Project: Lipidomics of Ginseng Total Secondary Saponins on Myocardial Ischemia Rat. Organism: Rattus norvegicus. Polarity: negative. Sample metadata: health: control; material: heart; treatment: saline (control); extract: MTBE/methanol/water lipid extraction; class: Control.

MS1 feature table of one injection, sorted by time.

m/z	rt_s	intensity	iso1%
788.524	859	1.1e3	-
1037.783	860	2.7e3	-
1030.788	860	2.0e3	-
980.771	864	4.2e3	68
1056.804	865	3.5e3	54
739.510	865	1.8e3	-
811.529	865	9.9e2	-
1006.787	866	1.9e3	-
830.562	866	1.6e3	-
600.390	867	2.7e3	-
832.595	867	1.9e3	-
837.569	868	9.0e2	-
788.524	870	1.5e3	-
830.495	870	1.3e3	-
722.667	871	1.1e4	47
740.524	872	2.6e3	-
838.594	874	3.2e3	-
828.576	874	2.7e3	-
677.497	876	3.0e3	-
828.577	876	2.7e3	-
966.663	876	2.4e3	76
899.583	876	1.9e3	-
811.531	876	1.1e3	-
918.496	878	2.8e3	-
895.552	879	1.6e3	-
1013.782	880	3.1e3	-
829.580	882	1.9e3	-
830.562	882	1.2e3	-
1173.293	883	9.3e3	97
1174.254	883	1.3e3	-
741.526	884	1.3e3	-
837.480	887	1.2e3	-
788.524	887	1.1e3	-
805.409	888	7.9e3	38
939.642	888	6.2e3	45
736.480	888	4.7e3	-
875.598	888	2.6e3	-
849.563	888	2.2e3	-
851.565	888	2.2e3	-
966.661	889	4.4e3	-
918.493	889	4.4e3	-
1186.737	901	3.4e3	-
740.522	904	2.2e3	-
851.560	904	9.5e2	-
805.407	909	7.4e3	-
886.551	909	2.0e3	-
828.577	910	1.7e3	-
966.660	913	3.6e3	-
850.559	913	2.1e3	-
828.552	914	1.0e4	35
918.492	914	4.5e3	-
806.411	914	3.2e3	-
923.505	914	1.4e3	-
939.640	915	5.4e3	44
743.540	917	2.0e3	-
810.526	921	1.9e3	-
886.551	921	1.4e3	-
723.980	928	6.1e3	-
894.546	928	1.5e3	-
627.408	930	1.5e3	-
940.645	931	4.0e3	-
742.498	933	2.9e3	-
941.636	933	2.4e3	-
828.578	933	1.4e3	-
826.512	933	9.8e2	-
837.479	935	1.9e3	-
426.788	935	1.4e3	-
826.535	935	1.3e3	-
851.562	935	9.6e2	-
939.642	936	7.1e3	-
849.563	936	2.7e3	-
725.509	936	1.9e3	-
413.279	936	1.9e3	-
763.511	936	1.1e3	-
805.408	937	9.0e3	-
600.389	937	2.9e3	-
792.494	937	1.6e3	-
966.661	938	4.9e3	-
724.480	938	3.2e3	-
918.494	939	4.4e3	-
790.580	940	1.3e3	-
716.473	942	5.9e3	-
426.788	942	1.3e3	-
905.578	942	1.2e3	-
875.597	943	3.6e3	-
791.489	944	4.7e3	-
736.479	944	3.6e3	-
806.413	944	3.4e3	-
919.496	944	2.3e3	-
762.514	945	2.2e3	-
898.578	948	2.6e3	-
828.579	948	1.1e3	-
858.526	950	2.7e3	-
768.543	951	1.4e3	-
1185.734	952	1.9e3	-
836.562	952	1.4e3	-
922.580	953	2.6e3	-
810.526	953	2.1e3	-
714.508	953	1.6e3	-
885.466	955	3.1e3	-
